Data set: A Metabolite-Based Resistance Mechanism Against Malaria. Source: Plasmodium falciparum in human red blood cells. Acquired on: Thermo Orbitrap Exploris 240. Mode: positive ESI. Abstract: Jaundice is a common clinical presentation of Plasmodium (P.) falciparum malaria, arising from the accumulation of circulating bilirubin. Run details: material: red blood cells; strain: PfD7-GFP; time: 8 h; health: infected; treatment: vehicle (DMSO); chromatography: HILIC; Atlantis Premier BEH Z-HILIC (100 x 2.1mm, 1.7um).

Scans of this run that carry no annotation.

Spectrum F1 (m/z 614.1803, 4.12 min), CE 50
mzs <- c(389.090, 466.106, 480.121, 481.131, 495.144, 496.154, 555.168, 614.181)
intensities <- c(76, 105, 114, 194, 577, 801, 767, 999)

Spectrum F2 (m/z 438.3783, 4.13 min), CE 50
mzs <- c(89.060, 95.051, 133.086, 139.991, 144.816)
intensities <- c(999, 458, 765, 443, 518)

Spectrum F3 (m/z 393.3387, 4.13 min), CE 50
mzs <- c(250.162, 322.253, 336.266, 358.999)
intensities <- c(163, 999, 126, 126)

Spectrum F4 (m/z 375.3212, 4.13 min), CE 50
mzs <- c(163.287, 181.021, 192.944, 202.319)
intensities <- c(914, 999, 818, 923)

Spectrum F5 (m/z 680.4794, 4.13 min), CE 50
mzs <- c(204.050, 402.278, 414.438, 453.149, 547.601)
intensities <- c(999, 967, 917, 969, 872)

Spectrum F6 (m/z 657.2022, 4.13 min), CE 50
mzs <- c(79.931, 135.996, 137.930, 204.972)
intensities <- c(873, 999, 893, 978)

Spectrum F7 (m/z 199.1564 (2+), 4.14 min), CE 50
mzs <- c(58.065, 74.096, 81.070, 95.191, 100.076, 100.881, 121.100, 123.117, 141.135, 180.983, 199.156, 258.170, 302.443, 384.587)
intensities <- c(999, 340, 194, 63, 102, 70, 95, 315, 79, 83, 225, 219, 78, 75)

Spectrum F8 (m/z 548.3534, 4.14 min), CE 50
mzs <- c(61.947, 86.219, 102.200, 113.763, 169.424, 386.133)
intensities <- c(908, 899, 999, 881, 862, 913)

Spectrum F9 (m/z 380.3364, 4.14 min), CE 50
mzs <- c(53.052, 58.065, 89.060, 128.021)
intensities <- c(318, 999, 316, 277)

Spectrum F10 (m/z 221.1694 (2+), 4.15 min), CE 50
mzs <- c(57.070, 58.065, 62.060, 67.054, 81.070, 84.081, 95.086, 102.091, 123.117, 140.143, 221.170, 258.170, 302.196, 380.280)
intensities <- c(55, 999, 222, 46, 421, 151, 70, 950, 549, 58, 307, 474, 115, 92)

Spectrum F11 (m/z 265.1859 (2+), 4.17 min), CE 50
mzs <- c(57.070, 62.060, 81.070, 84.081, 88.056, 95.086, 102.091, 123.117, 125.691, 128.088, 128.107, 146.098, 195.135, 246.135, 302.197, 328.192, 346.222)
intensities <- c(81, 143, 234, 141, 72, 71, 999, 378, 42, 63, 84, 242, 54, 125, 91, 213, 137)

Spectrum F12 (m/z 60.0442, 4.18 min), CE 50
mzs <- c(43.018, 60.044)
intensities <- c(360, 999)

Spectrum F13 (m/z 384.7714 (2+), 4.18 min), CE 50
mzs <- c(81.070, 84.080, 90.984, 102.091, 123.117, 128.107, 145.050, 202.108, 309.092, 384.773, 398.947, 585.373)
intensities <- c(175, 137, 71, 999, 215, 97, 96, 133, 61, 117, 69, 211)

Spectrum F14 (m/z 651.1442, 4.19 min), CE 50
mzs <- c(467.094, 468.102, 481.115, 482.117, 483.126, 496.134, 497.141, 498.149, 541.132, 542.141, 556.156, 557.162, 592.133, 600.145, 615.169, 616.181, 651.142)
intensities <- c(107, 100, 127, 350, 477, 104, 541, 490, 185, 362, 127, 483, 270, 143, 999, 126, 411)

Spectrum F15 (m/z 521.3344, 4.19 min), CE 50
mzs <- c(102.092, 230.100, 268.053, 334.325, 485.358)
intensities <- c(999, 281, 252, 300, 640)

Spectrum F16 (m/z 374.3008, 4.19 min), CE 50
mzs <- c(77.324, 95.647, 106.178, 114.282, 161.518, 166.500, 174.186, 285.369)
intensities <- c(919, 999, 795, 915, 969, 790, 834, 983)

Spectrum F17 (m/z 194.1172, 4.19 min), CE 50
mzs <- c(58.065, 111.115, 135.044, 194.118)
intensities <- c(366, 238, 999, 718)

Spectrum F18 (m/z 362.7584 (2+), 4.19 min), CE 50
mzs <- c(84.081, 84.462, 102.092, 205.555, 205.825, 207.465, 298.259, 591.069, 698.187)
intensities <- c(440, 261, 999, 288, 280, 289, 279, 294, 302)

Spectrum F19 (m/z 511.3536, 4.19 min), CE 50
mzs <- c(57.941, 84.081, 128.088, 255.175, 352.714, 465.036, 511.358)
intensities <- c(372, 526, 700, 438, 427, 374, 999)

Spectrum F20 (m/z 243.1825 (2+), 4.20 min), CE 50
mzs <- c(62.060, 81.070, 84.081, 102.091, 123.117, 128.107, 243.183, 302.196, 424.305)
intensities <- c(160, 166, 78, 999, 288, 43, 169, 293, 55)

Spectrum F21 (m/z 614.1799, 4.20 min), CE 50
mzs <- c(169.813, 229.145, 239.825, 480.126, 481.131, 495.145, 496.156, 555.169, 614.179)
intensities <- c(89, 84, 81, 109, 173, 512, 840, 719, 999)

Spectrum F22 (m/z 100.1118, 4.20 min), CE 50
mzs <- c(55.054, 64.095, 83.085, 89.078, 100.112)
intensities <- c(321, 157, 352, 178, 999)

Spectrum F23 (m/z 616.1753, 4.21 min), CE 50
mzs <- c(468.102, 482.118, 483.126, 496.134, 497.142, 498.149, 557.162, 616.175)
intensities <- c(41, 63, 122, 34, 403, 655, 634, 999)

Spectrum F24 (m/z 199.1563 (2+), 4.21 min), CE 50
mzs <- c(58.065, 74.097, 95.063, 97.866, 123.116, 137.564, 144.038, 237.772, 251.355, 267.679, 278.658, 362.908)
intensities <- c(999, 780, 160, 167, 182, 157, 167, 209, 177, 175, 179, 161)

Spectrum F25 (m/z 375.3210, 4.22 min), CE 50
mzs <- c(94.905, 184.793, 221.877)
intensities <- c(875, 694, 999)

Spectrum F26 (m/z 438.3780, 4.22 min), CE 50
mzs <- c(50.337, 53.723, 53.831, 70.880, 89.060, 112.625, 121.809, 178.388, 178.859)
intensities <- c(436, 459, 453, 509, 999, 505, 440, 426, 433)

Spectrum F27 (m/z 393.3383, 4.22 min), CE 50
mzs <- c(62.067, 110.148, 251.167, 322.253)
intensities <- c(102, 91, 308, 999)

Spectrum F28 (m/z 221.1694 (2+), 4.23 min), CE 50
mzs <- c(57.070, 58.065, 62.060, 67.054, 81.070, 84.081, 85.065, 95.086, 102.091, 123.117, 128.107, 140.143, 221.170, 258.170, 259.174, 302.197, 380.279)
intensities <- c(69, 999, 262, 48, 393, 145, 45, 71, 994, 617, 46, 40, 383, 523, 43, 92, 93)

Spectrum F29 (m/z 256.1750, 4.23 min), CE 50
mzs <- c(153.155)
intensities <- c(999)

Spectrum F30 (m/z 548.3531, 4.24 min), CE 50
mzs <- c(59.245, 109.020, 223.956, 460.744)
intensities <- c(781, 999, 949, 775)

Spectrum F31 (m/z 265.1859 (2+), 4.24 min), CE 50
mzs <- c(57.070, 62.060, 68.972, 80.252, 81.070, 84.081, 102.091, 104.938, 123.117, 128.089, 146.098, 176.277, 199.687, 215.150, 246.133, 270.139, 328.192, 403.667, 454.714)
intensities <- c(80, 128, 72, 62, 278, 157, 999, 77, 428, 114, 149, 61, 66, 74, 129, 68, 178, 72, 69)

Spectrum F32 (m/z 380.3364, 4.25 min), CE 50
mzs <- c(58.065, 69.950, 77.906, 109.864, 375.299)
intensities <- c(999, 482, 535, 428, 479)

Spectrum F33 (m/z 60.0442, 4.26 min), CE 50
mzs <- c(43.018, 60.044)
intensities <- c(360, 999)

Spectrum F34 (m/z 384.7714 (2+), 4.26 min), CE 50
mzs <- c(81.070, 84.081, 102.091, 112.307, 123.117, 128.107, 202.107, 207.146, 324.217, 328.232, 384.774, 511.463, 585.373)
intensities <- c(109, 178, 999, 47, 114, 70, 95, 52, 51, 53, 65, 55, 190)

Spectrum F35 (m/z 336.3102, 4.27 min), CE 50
mzs <- c(61.979, 95.888, 105.033, 172.912, 223.136, 315.672)
intensities <- c(644, 699, 714, 696, 999, 791)

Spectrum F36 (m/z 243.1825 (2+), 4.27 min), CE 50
mzs <- c(62.060, 81.070, 84.081, 102.091, 123.117, 128.107, 243.183, 302.196, 424.306)
intensities <- c(160, 175, 81, 999, 298, 43, 158, 276, 50)

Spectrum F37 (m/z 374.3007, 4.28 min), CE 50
mzs <- c(78.071, 94.883, 98.014, 229.757)
intensities <- c(829, 999, 810, 867)

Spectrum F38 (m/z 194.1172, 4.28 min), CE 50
mzs <- c(66.554, 134.686, 135.044, 194.117)
intensities <- c(188, 241, 999, 745)

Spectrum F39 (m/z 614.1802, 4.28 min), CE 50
mzs <- c(94.859, 296.687, 481.133, 495.143, 496.155, 555.167, 614.182)
intensities <- c(87, 86, 190, 486, 767, 804, 999)

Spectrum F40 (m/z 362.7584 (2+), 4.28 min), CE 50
mzs <- c(81.070, 84.080, 102.091, 123.117, 127.413, 144.296, 162.766, 171.001, 258.041, 278.117, 282.528, 473.792)
intensities <- c(433, 248, 999, 323, 214, 229, 245, 205, 195, 262, 290, 240)

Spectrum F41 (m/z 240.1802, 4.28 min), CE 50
mzs <- c(51.006, 66.058, 85.019, 89.059, 89.981, 98.106, 98.994, 99.941, 103.130, 110.073, 113.995, 127.905, 161.800, 205.779, 211.109, 218.832, 228.948, 237.034)
intensities <- c(830, 708, 792, 999, 803, 799, 791, 904, 766, 830, 694, 722, 703, 747, 690, 762, 887, 706)

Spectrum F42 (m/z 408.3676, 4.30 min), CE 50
mzs <- c(58.199, 81.854, 157.470)
intensities <- c(975, 948, 999)

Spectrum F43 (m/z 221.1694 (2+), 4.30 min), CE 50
mzs <- c(56.571, 58.065, 61.038, 62.060, 81.070, 84.081, 95.086, 95.784, 97.361, 102.091, 106.307, 123.117, 131.341, 142.116, 145.483, 221.169, 258.169)
intensities <- c(53, 999, 52, 204, 339, 82, 59, 52, 47, 886, 51, 512, 52, 49, 53, 393, 446)

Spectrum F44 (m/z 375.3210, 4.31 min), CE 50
mzs <- c(64.402, 76.205, 85.352, 101.827, 177.412)
intensities <- c(896, 839, 857, 834, 999)

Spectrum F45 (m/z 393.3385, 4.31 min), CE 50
mzs <- c(106.881, 112.958, 250.160, 251.167, 322.254)
intensities <- c(117, 114, 179, 164, 999)

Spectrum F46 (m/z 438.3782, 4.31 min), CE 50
mzs <- c(89.060, 113.333, 146.488, 151.473, 161.500, 228.415)
intensities <- c(894, 930, 696, 817, 720, 999)

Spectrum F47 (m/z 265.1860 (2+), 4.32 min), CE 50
mzs <- c(81.070, 93.488, 102.091, 123.116, 146.099, 148.373, 189.272, 246.133, 328.193, 521.333)
intensities <- c(208, 141, 999, 312, 224, 153, 180, 181, 208, 140)

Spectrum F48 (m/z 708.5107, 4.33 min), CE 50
mzs <- c(108.859, 327.079, 383.143, 439.204, 495.267, 551.326, 607.390, 695.578)
intensities <- c(283, 976, 696, 468, 999, 599, 667, 333)

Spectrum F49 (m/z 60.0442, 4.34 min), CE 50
mzs <- c(42.034, 43.018, 60.044)
intensities <- c(15, 358, 999)

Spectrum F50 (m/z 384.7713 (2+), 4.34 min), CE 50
mzs <- c(81.070, 84.081, 95.085, 102.091, 106.933, 123.117, 128.108, 146.609, 184.676, 202.108, 384.773, 585.375, 682.352, 695.507)
intensities <- c(137, 221, 51, 999, 45, 126, 72, 45, 42, 82, 124, 135, 48, 44)

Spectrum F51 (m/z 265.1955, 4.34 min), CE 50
mzs <- c(62.060, 81.070, 102.092, 111.125, 123.117)
intensities <- c(273, 391, 999, 267, 365)
